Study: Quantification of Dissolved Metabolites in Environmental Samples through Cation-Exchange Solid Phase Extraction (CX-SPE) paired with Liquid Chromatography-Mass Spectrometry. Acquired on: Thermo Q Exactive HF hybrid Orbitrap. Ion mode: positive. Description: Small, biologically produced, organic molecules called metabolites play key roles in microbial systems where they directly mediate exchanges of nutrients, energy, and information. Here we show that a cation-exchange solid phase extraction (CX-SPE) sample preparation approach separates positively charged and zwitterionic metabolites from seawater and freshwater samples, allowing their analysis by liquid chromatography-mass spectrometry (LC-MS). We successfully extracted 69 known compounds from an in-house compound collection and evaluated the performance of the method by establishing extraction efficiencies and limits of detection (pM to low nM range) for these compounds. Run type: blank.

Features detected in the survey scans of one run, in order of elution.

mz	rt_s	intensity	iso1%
398.264	312	1.5e4	-
183.101	312	1.5e4	-
678.996	313	7.9e4	-
148.993	313	3.7e4	-
262.143	313	3.1e4	-
208.170	313	2.5e4	-
427.108	313	1.8e4	-
136.076	314	2.1e4	-
166.080	314	1.9e4	-
110.080	314	1.6e4	-
243.134	314	1.5e4	-
189.066	315	2.1e4	-
164.136	315	1.8e4	-
181.102	315	6.7e4	-
140.107	315	1.9e4	-
308.197	315	1.8e4	-
708.511	315	1.7e4	-
204.124	315	1.6e4	-
225.123	315	1.5e4	-
388.254	316	2.1e4	-
170.027	316	1.7e4	-
212.164	316	1.6e4	-
445.383	317	5.2e4	-
120.081	317	3.2e4	-
251.985	317	2.1e4	-
194.129	317	1.9e4	-
275.103	317	1.9e4	-
464.992	317	1.9e4	-
140.070	317	1.7e4	-
93.034	318	3.0e4	-
210.185	318	2.1e4	-
143.154	318	1.9e4	-
195.113	318	1.9e4	-
130.061	318	1.8e4	-
406.056	318	1.7e4	-
190.097	318	1.7e4	-
331.186	318	1.6e4	-
316.321	318	1.6e4	-
135.096	319	1.3e5	17
352.321	319	2.1e4	-
536.164	319	1.7e4	-
230.118	319	1.6e4	-
524.216	319	1.5e4	-
147.092	319	1.4e4	-
126.077	320	3.0e4	-
506.039	320	2.8e4	-
412.992	320	2.0e4	-
189.019	320	1.7e4	-
245.095	320	1.4e4	-
100.040	321	1.9e4	-
150.091	321	1.8e4	-
218.211	321	1.8e4	-
119.086	321	1.4e4	-
173.130	322	2.3e4	-
178.986	322	2.2e4	-
146.117	322	2.0e4	-
550.708	322	2.0e4	-
286.201	322	2.0e4	-
227.501	322	1.9e4	-
220.169	322	1.8e4	-
717.126	322	1.8e4	-
164.118	322	1.8e4	-
416.214	322	1.7e4	-
137.082	322	1.6e4	-
198.112	322	1.4e4	-
355.102	323	2.1e4	-
352.259	323	1.6e4	-
117.102	323	1.6e4	-
110.080	323	1.5e4	-
300.201	323	1.4e4	-
128.131	324	1.2e5	-
151.091	324	3.9e4	-
493.327	324	2.5e4	-
228.215	324	1.8e4	-
141.113	324	1.5e4	-
127.125	326	2.6e4	-
234.185	326	2.1e4	-
225.123	327	1.5e4	-
136.971	328	2.0e4	-
663.453	329	2.2e4	-
227.497	329	1.7e4	-
167.118	329	1.6e4	-
213.160	330	2.4e4	-
212.164	330	1.8e4	-
152.107	330	1.6e4	-
181.033	331	2.5e4	-
416.214	331	2.0e4	-
167.154	331	1.3e4	-
91.042	332	2.5e4	-
101.108	332	1.9e4	-
335.158	332	1.6e4	-
198.149	333	2.9e4	-
403.233	333	2.8e4	-
189.019	333	1.7e4	-
113.060	333	1.6e4	-
100.087	333	2.6e4	-
410.374	333	2.3e4	-
252.137	333	1.7e4	-
406.056	333	1.7e4	-
240.232	333	1.6e4	-
